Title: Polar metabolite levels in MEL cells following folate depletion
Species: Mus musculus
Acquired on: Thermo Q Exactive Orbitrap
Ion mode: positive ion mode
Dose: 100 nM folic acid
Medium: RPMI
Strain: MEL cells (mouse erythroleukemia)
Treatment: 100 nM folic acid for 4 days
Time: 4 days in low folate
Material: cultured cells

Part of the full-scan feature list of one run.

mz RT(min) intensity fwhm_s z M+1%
219.097 8.70 1.1e5 14 - -
362.101 8.70 1.0e5 10 - -
175.024 8.70 8.7e4 9 - -
256.102 8.70 8.4e4 11 - -
415.211 8.70 8.1e4 21 - -
290.002 8.70 7.3e4 11 - -
452.044 8.70 6.8e4 7 - -
178.123 8.70 6.7e4 46 - -
474.103 8.70 6.1e4 14 - -
341.044 8.70 5.9e4 9 - -
337.050 8.70 5.5e4 7 - -
309.094 8.70 5.3e4 11 - -
320.081 8.70 4.9e4 7 - -
292.102 8.74 4.5e5 12 - -
224.093 8.74 4.3e5 9 - -
191.066 8.74 4.0e5 18 - -
122.027 8.74 3.7e5 16 - -
181.037 8.74 3.7e5 14 - -
147.029 8.74 2.6e5 9 - -
144.066 8.74 2.5e5 14 - -
395.047 8.74 2.4e5 14 - -
79.229 8.74 2.4e5 11 - -
344.041 8.74 2.1e5 14 - -
79.007 8.74 2.1e5 11 - -
554.055 8.74 2.0e5 9 - -
230.113 8.74 1.9e5 16 - -
718.022 8.74 1.8e5 16 - -
311.090 8.74 1.7e5 9 - -
79.228 8.74 1.5e5 14 - -
219.061 8.74 1.4e5 11 - -
215.066 8.74 1.4e5 11 - -
380.048 8.74 1.3e5 10 - -
609.055 8.74 1.3e5 9 - -
214.099 8.74 1.3e5 21 - -
339.139 8.74 1.3e5 13 - -
79.006 8.74 1.2e5 14 - -
79.450 8.74 1.2e5 14 - -
269.976 8.74 1.2e5 9 - -
118.050 8.74 1.1e5 14 - -
345.002 8.74 1.1e5 15 - -
162.040 8.74 9.2e4 11 - -
310.310 8.74 8.3e4 13 - -
398.109 8.74 7.9e4 9 - -
341.008 8.74 7.8e4 13 - -
408.079 8.74 7.7e4 11 - -
291.999 8.74 6.7e4 5 - -
426.140 8.74 6.3e4 7 - -
311.185 8.74 6.1e4 9 - -
410.073 8.74 5.9e4 7 - -
291.038 8.74 5.0e4 5 - -
386.146 8.76 9.5e4 7 - -
339.047 8.76 8.2e4 9 - -
501.053 8.78 6.7e5 10 - -
301.074 8.78 5.9e5 10 - -
391.053 8.78 5.2e5 11 - -
393.050 8.78 5.1e5 10 - -
162.076 8.78 4.9e5 11 - -
503.051 8.78 3.6e5 6 - -
450.047 8.78 3.0e5 11 - -
289.041 8.78 2.7e5 10 - -
229.081 8.78 2.5e5 16 - -
389.056 8.78 2.5e5 11 - -
79.451 8.78 2.0e5 11 - -
115.957 8.78 2.0e5 18 - -
375.198 8.78 1.8e5 21 - -
466.057 8.78 1.6e5 10 - -
307.026 8.78 1.6e5 6 - -
397.044 8.78 1.4e5 5 - -
311.108 8.78 1.2e5 6 - -
126.034 8.78 1.2e5 11 - -
414.177 8.78 1.2e5 6 - -
358.170 8.78 1.0e5 7 - -
348.069 8.78 8.1e4 5 - -
328.113 8.78 8.1e4 8 - -
412.105 8.78 6.6e4 5 - -
316.055 8.80 4.4e5 14 1 28
383.116 8.80 3.4e5 5 - -
465.061 8.80 1.0e5 7 - -
380.112 8.82 6.5e5 15 1 15
332.146 8.82 5.5e5 11 - -
422.050 8.82 5.2e5 7 1 14
388.079 8.82 4.8e5 6 - -
330.139 8.82 3.5e5 12 - -
518.038 8.82 3.1e5 7 - -
421.053 8.82 1.9e5 6 - -
335.094 8.82 1.9e5 5 - -
457.139 8.82 1.7e5 9 - -
314.090 8.82 1.4e5 7 - -
517.041 8.82 1.4e5 7 - -
449.046 8.82 1.1e5 5 - -
549.137 8.84 6.3e5 7 - -
305.084 8.84 6.1e5 11 2 23
344.072 8.84 5.9e5 14 - -
304.586 8.84 3.6e5 11 - -
414.064 8.84 3.5e5 6 - -
524.136 8.84 2.6e5 9 - -
412.117 8.84 2.2e5 7 - -
292.156 8.84 1.7e5 11 - -
385.153 8.85 6.2e5 7 - -
469.198 8.85 5.3e5 8 - -
258.049 8.85 4.0e5 5 - -
164.091 8.85 3.7e5 11 - -
258.072 8.85 3.7e5 6 - -
457.125 8.85 3.1e5 9 - -
234.076 8.85 2.9e5 9 - -
157.074 8.85 2.8e5 9 - -
468.141 8.85 2.5e5 7 - -
454.144 8.85 2.5e5 7 - -
270.110 8.85 2.3e5 8 - -
491.178 8.85 2.1e5 5 - -
259.127 8.87 2.9e5 16 - -
527.197 8.89 5.3e5 7 - -
522.202 8.89 4.9e5 8 - -
277.083 8.89 4.4e5 8 - -
107.065 8.89 3.6e5 11 - -
166.062 8.89 3.0e5 18 - -
332.034 8.89 2.5e5 5 - -
466.114 8.89 1.9e5 7 - -
261.175 8.91 4.6e5 16 - -
86.096 8.93 6.2e5 16 - -
261.167 8.95 5.4e5 16 - -
517.218 8.95 5.1e5 8 - -
396.157 8.95 2.5e5 14 - -
135.096 8.97 3.9e5 14 - -
384.065 8.97 3.3e5 7 - -
321.106 8.97 3.0e5 10 - -
530.191 8.97 2.7e5 11 2 70
539.199 8.97 2.0e5 9 - -
256.198 8.99 1.3e5 9 - -
427.389 9.00 1.8e5 11 - -
318.077 9.00 1.6e5 12 - -
302.063 9.00 1.5e5 8 - -
258.071 9.02 1.8e5 6 - -
386.168 9.04 5.2e5 10 - -
257.975 9.04 4.9e5 5 - -
343.153 9.04 4.7e5 12 - -
97.991 9.04 3.1e5 27 - -
129.139 9.04 2.7e5 25 - -
132.106 9.04 2.4e5 16 - -
164.091 9.04 2.1e5 11 - -
112.112 9.04 1.8e5 11 - -
414.065 9.04 1.1e5 6 - -
494.101 9.04 8.7e4 11 - -
439.064 9.06 6.0e4 7 - -
194.077 9.08 6.4e5 11 - -
230.096 9.08 6.2e5 14 - -
405.208 9.08 3.7e5 15 - -
72.081 9.08 3.1e5 20 - -
309.129 9.08 2.2e5 7 - -
124.087 9.08 2.2e5 30 - -
131.118 9.08 2.1e5 27 - -
307.026 9.08 1.8e5 9 - -
200.165 9.08 1.7e5 18 - -
391.101 9.08 1.6e5 7 - -
328.186 9.08 1.3e5 6 - -
297.057 9.08 1.0e5 14 - -
369.126 9.08 9.9e4 9 - -
423.732 9.08 8.6e4 7 - -
320.114 9.10 2.1e5 11 - -
214.032 9.12 5.4e5 9 - -
83.060 9.12 4.0e5 16 - -
147.168 9.12 3.6e5 27 - -
172.133 9.12 2.8e5 23 - -
234.076 9.12 2.6e5 16 - -
126.103 9.12 2.4e5 14 - -
257.971 9.12 1.8e5 9 - -
153.051 9.12 1.6e5 11 - -
340.153 9.12 1.4e5 7 - -
323.108 9.12 1.2e5 8 - -
465.106 9.12 9.8e4 11 - -
370.197 9.12 8.9e4 5 - -
317.192 9.12 7.9e4 9 - -
372.238 9.12 7.8e4 14 - -
383.115 9.12 7.5e4 5 - -
482.404 9.12 7.0e4 16 - -
313.175 9.12 7.0e4 9 - -
415.211 9.12 6.7e4 5 - -
344.156 9.12 6.2e4 7 - -
311.269 9.12 5.9e4 7 - -
394.352 9.12 5.3e4 18 - -
365.203 9.12 5.0e4 5 - -
396.395 9.12 4.9e4 7 - -
471.230 9.12 4.8e4 9 - -
335.094 9.14 1.7e5 13 - -
342.073 9.14 1.3e5 9 - -
398.110 9.14 1.0e5 9 - -
188.176 9.16 6.2e5 32 - -
232.042 9.16 4.7e5 11 - -
370.052 9.16 4.7e5 10 1 20
190.107 9.16 3.6e5 25 - -
210.196 9.16 2.8e5 23 - -
180.087 9.16 2.3e5 14 - -
73.789 9.16 2.2e5 7 - -
426.047 9.16 1.9e5 9 - -
694.125 9.16 1.7e5 16 - -
252.144 9.16 1.3e5 15 - -
125.071 9.16 1.2e5 14 - -
297.092 9.16 1.0e5 9 - -
399.144 9.16 8.7e4 5 - -
358.047 9.16 8.1e4 5 - -
